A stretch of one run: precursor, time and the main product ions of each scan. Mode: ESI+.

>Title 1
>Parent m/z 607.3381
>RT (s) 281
       m/z intensidad
   247.095          5
   261.121          9
   269.118          6
   287.128          7
   351.197          9
   365.150         10
   366.154         12
   367.150          5
   367.222          5
   369.209         37
   370.214          9
   387.220        100
   388.223         18
   607.339          6
$$$$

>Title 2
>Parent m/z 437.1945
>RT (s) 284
       m/z intensidad
   105.038          7
   117.074          6
   131.090          5
   133.106          4
   157.107          4
   175.118          6
   215.035          4
   317.148          9
   377.169         25
   378.180          5
   417.276         11
   434.269          4
   435.286        100
   437.194         30
$$$$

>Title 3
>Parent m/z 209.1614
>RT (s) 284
       m/z intensidad
    77.042          5
    95.054         12
   105.038        100
   149.065         46
$$$$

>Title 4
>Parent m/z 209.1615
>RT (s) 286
       m/z intensidad
    77.042          7
    95.053         14
   105.038        100
   106.041          4
   149.065         56
$$$$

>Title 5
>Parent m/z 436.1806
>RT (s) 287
       m/z intensidad
   131.089          3
   133.106          6
   157.108          4
   175.118         22
   176.121          4
   235.142         41
   236.145          9
   243.094          5
   317.146         13
   347.121          7
   377.170         33
   378.175          7
   433.269          4
   436.181        100
$$$$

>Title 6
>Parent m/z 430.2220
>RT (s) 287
       m/z intensidad
    89.063          5
   105.037         15
   113.064          5
   133.107          7
   149.065        100
   150.069         10
   157.108          5
   175.119         22
   193.093          5
   235.141         55
   236.144          5
   247.126          5
$$$$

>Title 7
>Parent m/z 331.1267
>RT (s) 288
       m/z intensidad
   105.037         33
   149.065        100
   150.070          8
   215.030          5
   331.127         48
$$$$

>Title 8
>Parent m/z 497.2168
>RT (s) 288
       m/z intensidad
   117.075          5
   175.119          5
   259.104        100
   260.107         15
   261.119         77
   262.122         10
   317.147          5
   377.171          8
   437.193         12
   497.216         13
$$$$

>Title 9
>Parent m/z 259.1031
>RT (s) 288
       m/z intensidad
   105.038         49
   106.041         16
   131.007         14
   149.016         16
   160.999         11
   171.036          8
   179.008         35
   197.020         48
   207.060         10
   215.030        100
   216.030          9
   227.066         21
   245.078         37
   259.103         85
$$$$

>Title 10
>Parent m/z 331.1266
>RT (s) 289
       m/z intensidad
   105.037         37
   123.083          6
   149.065        100
   150.069         11
   215.031          8
   331.128         18
$$$$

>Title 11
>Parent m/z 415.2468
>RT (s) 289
       m/z intensidad
    83.089         17
    97.105         58
   107.088         21
   125.101        100
   126.104          9
   135.085         11
   143.114          8
   149.065         25
   153.097         12
   171.108         32
   189.119         46
   227.136         33
   261.117         13
   415.247         42
$$$$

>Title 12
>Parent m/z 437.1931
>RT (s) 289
       m/z intensidad
    97.105         16
   125.101         41
   175.118         16
   189.119         27
   190.123         16
   227.135         33
   228.139         39
   235.142         29
   245.147         41
   246.151         38
   377.171         27
   435.177        100
   435.253         27
   435.284         33
$$$$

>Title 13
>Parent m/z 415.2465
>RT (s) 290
       m/z intensidad
    83.089         24
    97.105         58
   105.037         17
   107.089         25
   125.101        100
   133.105         12
   149.065         38
   171.107         21
   175.118         13
   189.119         38
   215.034         14
   227.135         32
   261.119         39
   415.242         25
$$$$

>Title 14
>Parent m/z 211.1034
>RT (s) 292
       m/z intensidad
    77.041          5
    95.052         10
   105.037        100
   106.041          7
   149.065         59
   152.067          6
   153.074          5
$$$$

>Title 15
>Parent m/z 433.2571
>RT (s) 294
       m/z intensidad
    83.090          6
    97.105         21
   107.089          8
   125.100         53
   135.085          6
   153.097          6
   171.108         25
   189.119         44
   227.136        100
   228.139         13
   245.147         52
   246.150          6
   397.235         10
   415.247         16
$$$$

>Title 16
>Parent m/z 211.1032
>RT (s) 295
       m/z intensidad
    77.043          6
    95.053         10
   105.038        100
   106.041          4
   149.065         45
$$$$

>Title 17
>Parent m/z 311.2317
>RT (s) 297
       m/z intensidad
    81.073         11
    93.074         10
    97.105         12
   105.038         54
   107.089         12
   109.105         14
   121.105         12
   125.100          9
   147.122         11
   149.064        100
   151.118          9
   163.117         10
   215.028         14
   293.220         12
$$$$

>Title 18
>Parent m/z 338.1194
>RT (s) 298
       m/z intensidad
   105.037         63
   107.089         45
   109.069         37
   149.100         35
   150.987         49
   191.109         34
   197.019         57
   215.026         57
   247.094         62
   263.090         41
   303.119         35
   318.257         51
   336.199         37
   338.118        100
$$$$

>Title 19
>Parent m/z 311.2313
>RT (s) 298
       m/z intensidad
    93.073          8
    95.089         14
   105.037         62
   107.090          9
   121.105          7
   125.065          7
   133.106          7
   147.122          7
   149.065        100
   197.020          9
   215.029          9
   217.080          8
   235.094         22
   275.206          9
$$$$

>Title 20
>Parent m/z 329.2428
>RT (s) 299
       m/z intensidad
    95.089          9
   105.038         29
   107.089         11
   109.106          8
   121.106         11
   125.100          9
   139.116          8
   149.065        100
   149.101          8
   157.107          8
   157.126         12
   193.129         21
   211.140         22
   293.221         18
$$$$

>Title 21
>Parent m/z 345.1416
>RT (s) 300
       m/z intensidad
   105.037        100
   106.040          8
   125.100          6
   135.050         33
   149.065         36
   150.068          5
   163.081         73
   164.084          9
   179.076         38
   180.079          6
   193.129          5
   211.142         11
   293.217          6
   345.142         24
$$$$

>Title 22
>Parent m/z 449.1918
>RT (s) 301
       m/z intensidad
   107.088          3
   125.101          3
   149.066          4
   163.081          3
   227.132          3
   229.081          3
   233.083          4
   247.095          3
   249.150          3
   333.108          3
   351.226          4
   447.252          8
   447.278          6
   449.191        100
$$$$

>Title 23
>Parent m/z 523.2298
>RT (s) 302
       m/z intensidad
   117.074         21
   143.091          8
   159.123          7
   201.134         23
   223.116          8
   283.139         13
   331.073          7
   343.161         17
   403.185         31
   404.189         10
   463.208         78
   464.212         19
   521.358         25
   523.230        100
$$$$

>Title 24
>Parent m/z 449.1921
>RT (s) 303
       m/z intensidad
    97.105          2
   139.116          3
   189.120          2
   203.134          2
   227.134          4
   233.082          3
   241.149          3
   245.147          3
   259.162          3
   333.105         24
   334.106          4
   447.249          3
   447.288          2
   449.191        100
$$$$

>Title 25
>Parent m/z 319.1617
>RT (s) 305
       m/z intensidad
    95.090          3
   105.037         11
   106.040          3
   109.070          3
   135.001          3
   149.066          7
   150.068          4
   151.066          3
   179.007          3
   197.018          8
   197.123         17
   215.029         10
   277.102          3
   319.162        100
$$$$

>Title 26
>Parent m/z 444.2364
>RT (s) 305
       m/z intensidad
   105.038         25
   121.070         11
   125.100         13
   133.069         51
   133.106          8
   149.065        100
   163.080         33
   163.118          8
   227.134         15
   233.085         54
   245.143          8
   261.117         15
   261.153          9
   333.109          9
$$$$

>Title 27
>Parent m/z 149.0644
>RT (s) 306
       m/z intensidad
    77.042         13
    78.046          5
    95.052         44
   105.039        100
   106.043          8
   149.064         21
$$$$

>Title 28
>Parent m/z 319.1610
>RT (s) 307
       m/z intensidad
    97.068          2
   105.036          6
   106.041          2
   135.002          2
   149.064          6
   150.067          8
   151.012          2
   151.073          4
   171.090          2
   197.019          4
   197.120         18
   198.124          3
   215.030          5
   319.161        100
$$$$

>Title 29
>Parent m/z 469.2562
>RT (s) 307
       m/z intensidad
   125.102          6
   129.058          6
   133.107          7
   149.064          9
   227.135          7
   233.085         49
   234.085          6
   261.117        100
   262.121         10
   277.077         20
   285.072          5
   347.118         12
   381.107         16
   469.253         41
$$$$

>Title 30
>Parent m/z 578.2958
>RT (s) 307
       m/z intensidad
   143.090         18
   159.121          7
   201.133         34
   261.118         59
   261.156         10
   262.120         11
   337.114        100
   338.116         29
   339.122          7
   365.147         24
   366.149          9
   403.182          9
   463.208         12
   523.232         16
$$$$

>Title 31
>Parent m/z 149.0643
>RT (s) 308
       m/z intensidad
    77.042         24
    95.052         35
   105.039        100
   106.041          9
   149.064         24
$$$$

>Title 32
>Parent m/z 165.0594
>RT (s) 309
       m/z intensidad
    77.043          6
    95.053         11
   105.038         31
   111.048          9
   121.033        100
   122.035          7
   165.059         11
$$$$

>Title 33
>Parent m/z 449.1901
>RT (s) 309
       m/z intensidad
   105.037         20
   149.028         31
   149.064        100
   150.068         10
   241.151          4
   449.190         15
$$$$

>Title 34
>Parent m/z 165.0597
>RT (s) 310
       m/z intensidad
    65.042          5
    77.043         11
    84.963          5
    95.052         15
   105.038         36
   111.047          7
   121.033        100
   122.035          9
   165.060         10
$$$$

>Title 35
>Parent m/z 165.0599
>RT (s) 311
       m/z intensidad
    77.042         19
    84.964          6
    95.053         37
   105.038        100
   106.041         15
   119.006          8
   121.034         15
   163.033          4
$$$$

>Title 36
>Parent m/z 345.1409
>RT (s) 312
       m/z intensidad
   105.037         17
   163.080         12
   183.180          7
   240.239        100
   241.243         21
$$$$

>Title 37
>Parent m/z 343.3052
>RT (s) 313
       m/z intensidad
   105.037         20
   163.081         17
   183.180          6
   240.239        100
   241.242         14
$$$$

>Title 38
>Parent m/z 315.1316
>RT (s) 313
       m/z intensidad
   105.036         37
   149.064        100
   150.068         10
$$$$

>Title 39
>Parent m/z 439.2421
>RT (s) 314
       m/z intensidad
   105.036         10
   107.087          5
   125.099          5
   149.064         31
   159.120          7
   167.111          5
   215.029          9
   233.084         22
   245.079          9
   263.091          6
   436.287         39
   437.263         17
   437.299         22
   439.242        100
$$$$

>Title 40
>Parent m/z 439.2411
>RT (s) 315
       m/z intensidad
   105.034         18
   121.032          8
   125.099          8
   149.064         35
   153.093          6
   163.115          8
   197.022          8
   215.029          8
   219.140          5
   233.085         16
   436.287         58
   437.264         11
   437.285         14
   439.243        100
$$$$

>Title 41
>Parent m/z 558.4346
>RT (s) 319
       m/z intensidad
   117.094        100
   125.100         19
   149.066         19
   153.096         18
   163.081         18
   175.139         53
   227.134         45
   233.083         29
   233.183         21
   261.115         65
   323.190         31
   337.111         21
   347.194         21
   349.213         23
$$$$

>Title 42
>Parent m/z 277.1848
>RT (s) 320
       m/z intensidad
    88.080          8
    89.079          4
    93.073          7
    95.087          8
   105.039          6
   106.091          7
   107.090         14
   131.090          5
   133.106          4
   197.016          6
   257.273         13
   274.280         12
   275.285         89
   277.185        100
$$$$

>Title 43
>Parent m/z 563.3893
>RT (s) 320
       m/z intensidad
   125.098          1
   189.120          1
   213.122          1
   227.133          3
   261.117          5
   262.122          1
   277.183          1
   323.192          3
   351.193          1
   373.196          2
   415.247          2
   447.278          1
   561.353          9
   563.389        100
$$$$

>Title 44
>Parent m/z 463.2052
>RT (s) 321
       m/z intensidad
   149.064          3
   233.084          4
   347.118         19
   348.122          4
   461.190          1
   461.221          1
   461.263          1
   461.299          2
   463.206        100
$$$$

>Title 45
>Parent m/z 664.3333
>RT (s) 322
       m/z intensidad
    95.052         15
   169.106         33
   185.138         13
   209.138         14
   227.150        100
   228.154         13
   287.171         42
   337.113         12
   347.194         23
   351.224         10
   429.200         14
   489.221         18
   549.246         36
   609.268         57
$$$$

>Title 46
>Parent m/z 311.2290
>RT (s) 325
       m/z intensidad
    91.057         15
    93.072         16
    95.088         15
   105.037         56
   131.088         10
   133.106         13
   147.121         10
   149.063        100
   149.099         11
   151.004         13
   219.059         10
   229.083         11
   247.092         19
   261.107         11
$$$$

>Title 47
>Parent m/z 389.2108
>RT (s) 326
       m/z intensidad
   140.009        100
   149.015         30
   154.007         86
   163.012         51
   182.039         46
   201.048         29
   209.002         33
   210.071         29
   219.058         63
   237.071         62
   265.066         53
   307.005         34
   321.130         49
   363.071         31
$$$$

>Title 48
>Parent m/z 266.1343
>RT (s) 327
       m/z intensidad
   110.979         17
   114.010         34
   128.990         31
   144.984         27
   147.000         19
   162.995         23
   165.012         19
   167.064         23
   190.991         23
   201.049         31
   209.002         23
   219.060        100
   227.012         15
   237.070         88
$$$$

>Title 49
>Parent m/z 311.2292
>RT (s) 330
       m/z intensidad
    91.058          5
    95.089          5
   105.036         51
   109.105          6
   119.052         18
   147.047         15
   149.063        100
   215.026          4
$$$$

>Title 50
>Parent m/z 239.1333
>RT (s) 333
       m/z intensidad
    95.052          5
   105.037        100
   106.040         10
   163.080         26
$$$$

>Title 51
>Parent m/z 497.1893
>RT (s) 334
       m/z intensidad
   133.104          3
   149.063          5
   233.083         17
   234.086          3
   261.116         52
   262.120          6
   267.058          4
   285.069          6
   381.101         15
   494.320          2
   495.204          4
   495.315          3
   497.189        100
$$$$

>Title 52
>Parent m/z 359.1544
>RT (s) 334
       m/z intensidad
    79.056          8
   105.036        100
   106.041          8
   133.107          6
   135.121          6
   149.067         15
   163.079         89
   164.084         16
   209.066          7
   245.084          6
   285.074          7
   359.154         63
$$$$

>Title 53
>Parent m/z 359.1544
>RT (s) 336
       m/z intensidad
    91.055          5
   105.036         72
   109.104          5
   147.048        100
   148.049          5
   149.062         25
   151.117          5
   163.079         54
   164.083          5
   191.074          8
   209.062         10
   237.116         13
   243.103          5
   359.155         45
$$$$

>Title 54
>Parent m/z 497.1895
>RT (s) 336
       m/z intensidad
   105.036          3
   129.054          4
   163.077          4
   215.028          3
   233.080          3
   261.117         41
   262.124          6
   267.057          4
   277.075         12
   285.072          7
   317.106          3
   495.281          3
   495.303          4
   497.190        100
$$$$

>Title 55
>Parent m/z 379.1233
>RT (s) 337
       m/z intensidad
    93.072          3
    97.066          3
   105.037          7
   123.083          2
   149.063         12
   149.099          2
   159.121          2
   215.030          6
   215.134          5
   233.084          2
   263.086          3
   377.242          3
   379.124        100
$$$$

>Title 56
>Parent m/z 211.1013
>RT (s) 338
       m/z intensidad
    77.041          8
    95.052         11
   105.036        100
   106.040          5
   149.063         50
$$$$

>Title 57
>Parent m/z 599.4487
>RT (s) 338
       m/z intensidad
   117.093         66
   149.063         13
   175.136         27
   227.133         21
   228.132         13
   261.115         41
   337.105         12
   353.208         15
   359.155         16
   365.143        100
   371.220         18
   407.064         36
   596.324         13
   597.305         18
$$$$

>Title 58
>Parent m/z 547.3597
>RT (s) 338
       m/z intensidad
   125.099         19
   171.106         10
   189.116         23
   217.148         14
   227.133          9
   233.082         18
   245.141          7
   307.101          8
   335.227         12
   337.112        100
   338.114         21
   369.234          9
   387.246         16
   545.357         17
$$$$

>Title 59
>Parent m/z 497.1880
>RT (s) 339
       m/z intensidad
   149.063          2
   157.089          2
   215.028          2
   233.084         12
   234.088          3
   261.116         17
   262.119          3
   267.062          2
   285.070          3
   305.108          1
   381.103          9
   382.105          2
   495.301          1
   497.188        100
$$$$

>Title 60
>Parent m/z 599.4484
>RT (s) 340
       m/z intensidad
   117.094         25
   149.065         12
   175.138         15
   227.135         13
   245.143         10
   261.115         53
   337.114          9
   363.187          8
   365.144        100
   366.144         11
   371.220         12
   407.064         26
   596.363         21
   597.363         23
$$$$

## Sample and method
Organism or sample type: Homo sapiens
Instrument: maXis
Preparation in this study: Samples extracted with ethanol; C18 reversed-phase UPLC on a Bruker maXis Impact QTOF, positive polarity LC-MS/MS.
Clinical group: healthy late preterm infant
Method: C18 RP-UPLC maXis Impact positive mode
Material: oral cavity swab
